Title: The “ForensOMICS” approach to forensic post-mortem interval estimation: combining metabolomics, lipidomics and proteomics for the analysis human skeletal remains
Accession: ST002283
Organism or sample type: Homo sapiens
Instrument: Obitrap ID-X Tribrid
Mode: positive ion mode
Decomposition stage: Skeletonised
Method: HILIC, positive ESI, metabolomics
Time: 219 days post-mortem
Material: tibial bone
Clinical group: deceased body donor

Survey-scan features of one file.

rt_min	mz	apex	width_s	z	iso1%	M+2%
9.40	626.062	3.2e4	11	-	-	-
9.41	126.055	2.2e5	18	-	-	-
9.41	172.108	5.7e4	7	-	-	-
9.41	352.897	4.8e4	31	-	-	-
9.41	817.643	4.1e4	6	-	-	-
9.41	611.052	3.6e4	3	-	-	-
9.41	408.368	3.1e4	29	-	-	-
9.42	624.846	4.1e4	9	-	-	-
9.42	838.837	3.1e4	6	-	-	-
9.45	169.170	1.0e5	20	-	-	-
9.45	197.628	8.4e4	9	-	-	-
9.45	792.561	7.7e4	4	-	-	-
9.45	567.361	5.6e4	8	-	-	-
9.45	552.351	4.8e4	24	-	-	-
9.45	400.219	4.6e4	5	-	-	-
9.45	684.560	4.3e4	9	-	-	-
9.45	556.859	3.9e4	28	-	-	-
9.45	596.712	3.6e4	8	-	-	-
9.45	708.510	3.5e4	33	-	-	-
9.45	661.958	3.5e4	5	-	-	-
9.45	100.112	3.4e4	21	-	-	-
9.45	569.313	3.3e4	13	-	-	-
9.46	702.862	7.4e4	14	-	-	-
9.46	488.872	5.3e4	23	-	-	-
9.46	753.470	5.2e4	7	-	-	-
9.47	294.938	1.0e5	33	-	-	-
9.47	328.232	9.8e4	6	-	-	-
9.47	401.261	8.0e4	3	-	-	-
9.47	284.206	6.8e4	32	-	-	-
9.47	797.997	4.2e4	5	-	-	-
9.47	501.382	3.1e4	22	-	-	-
9.47	272.160	3.1e4	6	-	-	-
9.48	117.138	1.7e5	9	-	-	-
9.48	305.108	1.3e5	7	-	-	-
9.48	139.123	1.2e5	21	-	-	-
9.48	173.462	1.1e5	3	-	-	-
9.48	133.133	8.3e4	24	-	-	-
9.48	416.285	5.9e4	24	-	-	-
9.48	240.180	5.1e4	33	-	-	-
9.48	563.402	5.1e4	10	-	-	-
9.48	636.444	5.0e4	3	-	-	-
9.48	178.122	4.7e4	9	-	-	-
9.48	525.287	4.3e4	10	-	-	-
9.48	653.414	3.6e4	17	-	-	-
9.48	141.138	3.5e4	27	-	-	-
9.48	298.185	3.1e4	32	-	-	-
9.49	262.147	1.7e5	7	-	-	-
9.49	821.569	4.7e4	13	2	86	-
9.49	513.888	4.3e4	9	-	-	-
9.49	479.309	4.3e4	5	-	-	-
9.49	463.065	4.1e4	7	-	-	-
9.49	531.052	4.1e4	8	-	-	-
9.49	621.769	3.3e4	21	-	-	-
9.50	143.073	9.8e4	6	-	-	-
9.50	327.090	9.4e4	8	-	-	-
9.50	321.153	4.9e4	7	-	-	-
9.50	227.954	3.4e4	20	-	-	-
9.51	393.210	7.7e4	11	-	-	-
9.51	395.077	5.0e4	9	-	-	-
9.52	283.126	2.2e5	7	-	-	-
9.52	130.050	1.3e5	6	-	-	-
9.52	437.235	7.5e4	10	-	-	-
9.52	621.392	7.1e4	5	-	-	-
9.52	731.458	6.8e4	3	-	-	-
9.52	173.460	6.3e4	3	-	-	-
9.52	772.613	6.3e4	3	-	-	-
9.52	481.261	6.3e4	8	-	-	-
9.52	142.598	5.6e4	5	-	-	-
9.52	294.202	5.4e4	7	-	-	-
9.52	274.105	5.2e4	6	-	-	-
9.52	775.985	5.0e4	9	-	-	-
9.52	143.567	4.4e4	5	-	-	-
9.52	578.077	4.1e4	6	-	-	-
9.52	284.170	3.2e4	3	-	-	-
9.53	187.045	1.5e5	5	-	-	-
9.53	813.571	1.4e5	7	1	36	-
9.53	143.564	1.4e5	4	-	-	-
9.53	142.600	1.3e5	4	-	-	-
9.53	167.154	9.9e4	20	-	-	-
9.53	323.020	8.5e4	5	-	-	-
9.53	535.901	7.9e4	4	-	-	-
9.53	687.431	7.6e4	14	-	-	-
9.53	101.071	7.4e4	4	-	-	-
9.53	349.183	6.9e4	17	-	-	-
9.53	146.044	6.8e4	5	-	-	-
9.53	563.068	6.7e4	9	-	-	-
9.53	594.444	6.5e4	28	-	-	-
9.53	607.428	5.9e4	5	-	-	-
9.53	423.275	5.8e4	24	-	-	-
9.53	784.488	5.2e4	14	-	-	-
9.53	508.659	5.0e4	15	-	-	-
9.53	132.102	4.9e4	10	-	-	-
9.53	665.920	4.8e4	16	-	-	-
9.53	336.164	4.7e4	5	-	-	-
9.53	555.353	4.1e4	18	2	88	-
9.53	638.972	3.8e4	7	-	-	-
9.53	526.981	3.6e4	4	-	-	-
9.53	949.721	3.5e4	3	-	-	-
9.53	901.624	3.4e4	11	-	-	-
9.53	607.456	3.4e4	5	-	-	-
9.53	727.025	3.4e4	12	-	-	-
9.53	553.724	3.3e4	20	-	-	-
9.53	402.234	3.1e4	8	-	-	-
9.55	362.926	2.0e5	25	-	-	-
9.55	218.919	4.6e4	27	-	-	-
9.56	634.875	5.6e4	17	-	-	-
9.56	198.120	4.4e4	6	-	-	-
9.57	492.884	5.8e4	36	-	-	-
9.58	158.964	2.0e5	31	-	-	-
9.58	498.901	1.6e5	17	-	-	-
9.58	216.922	1.2e5	32	-	-	-
9.58	770.849	4.2e4	5	-	-	-
9.58	608.876	3.9e4	18	-	-	-
9.58	527.854	3.3e4	19	-	-	-
9.59	566.888	1.1e5	17	-	-	-
9.60	265.127	9.5e4	6	-	-	-
9.64	424.897	7.2e4	40	-	-	-
9.64	302.170	7.1e4	12	-	-	-
9.64	162.112	6.9e4	4	-	-	-
9.64	412.219	4.0e4	5	-	-	-
9.64	419.201	3.9e4	10	-	-	-
9.64	593.088	3.8e4	7	-	-	-
9.64	167.079	3.3e4	6	-	-	-
9.64	841.522	3.2e4	18	-	-	-
9.64	861.669	3.1e4	13	-	-	-
9.65	126.055	2.4e5	13	-	-	-
9.65	295.128	2.3e5	6	1	13	-
9.65	144.982	1.9e5	19	-	-	-
9.65	537.676	5.9e4	5	3	79	-
9.65	687.933	5.3e4	9	-	-	-
9.65	552.686	5.3e4	3	-	-	-
9.65	478.975	4.2e4	5	-	-	-
9.65	640.535	4.1e4	10	-	-	-
9.65	607.094	4.0e4	6	-	-	-
9.65	682.998	3.7e4	7	-	-	-
9.65	580.429	3.6e4	30	-	-	-
9.65	756.533	3.3e4	16	-	-	-
9.65	788.608	3.1e4	14	-	-	-
9.65	822.071	3.6e4	6	-	-	-
9.65	563.736	3.2e4	15	-	-	-
9.65	744.582	3.2e4	6	-	-	-
9.68	356.192	4.1e4	8	-	-	-
9.68	259.151	3.6e4	7	-	-	-
9.68	330.188	3.5e4	6	-	-	-
9.69	252.077	1.4e5	8	1	13	-
9.69	186.106	7.1e4	8	-	-	-
9.69	372.259	6.6e4	33	-	-	-
9.69	198.123	6.5e4	8	-	-	-
9.69	342.047	6.3e4	7	-	-	-
9.69	284.206	6.0e4	13	-	-	-
9.69	460.311	5.8e4	9	-	-	-
9.69	481.262	5.3e4	3	-	-	-
9.69	858.099	5.3e4	10	-	-	-
9.69	274.085	4.6e4	7	-	-	-
9.69	366.175	3.8e4	8	-	-	-
9.69	819.509	3.8e4	11	-	-	-
9.69	378.175	3.7e4	6	-	-	-
9.69	247.165	3.5e4	6	-	-	-
9.69	322.148	3.5e4	6	-	-	-
9.69	622.440	3.1e4	7	-	-	-
9.70	274.059	7.0e4	5	-	-	-
9.70	173.461	5.0e4	10	-	-	-
9.70	800.058	4.6e4	3	-	-	-
9.70	582.036	4.1e4	5	-	-	-
9.70	504.337	3.6e4	6	-	-	-
9.70	749.037	3.3e4	26	-	-	-
9.70	483.878	3.2e4	13	-	-	-
9.70	396.224	3.1e4	5	-	-	-
9.73	122.081	3.6e4	6	-	-	-
9.73	184.090	3.4e4	9	-	-	-
9.76	144.982	1.9e5	4	-	-	-
9.76	622.104	3.4e4	7	-	-	-
9.78	288.921	2.0e5	49	-	-	-
9.78	164.920	6.1e4	15	-	-	-
9.79	307.137	8.6e4	8	-	-	-
9.79	356.909	6.4e4	33	-	-	-
9.79	288.093	4.5e4	6	-	-	-
9.79	534.387	3.4e4	23	-	-	-
9.80	341.182	1.2e5	8	1	20	-
9.80	266.111	5.5e4	8	-	-	-
9.80	210.084	5.1e4	6	-	-	-
9.81	964.713	3.8e4	9	-	-	-
9.82	111.091	5.9e4	23	-	-	-
9.82	315.166	4.3e4	13	-	-	-
9.82	607.429	3.4e4	15	-	-	-
9.82	464.431	3.1e4	10	-	-	-
9.86	198.089	8.5e4	5	-	-	-
9.86	479.309	3.1e4	13	-	-	-
9.86	549.061	3.1e4	15	-	-	-
9.87	220.934	9.8e4	51	-	-	-
9.87	173.462	7.5e4	2	-	-	-
9.88	121.966	4.4e4	44	-	-	-
9.91	313.074	4.6e4	5	-	-	-
9.92	269.110	8.5e4	5	-	-	-
9.92	291.092	6.5e4	7	-	-	-
9.92	548.393	5.2e4	12	-	-	-
9.92	493.650	4.8e4	8	-	-	-
9.93	174.459	1.1e5	6	3	32	-
9.93	190.794	4.1e4	8	-	-	-
9.94	168.074	9.5e4	4	-	-	-
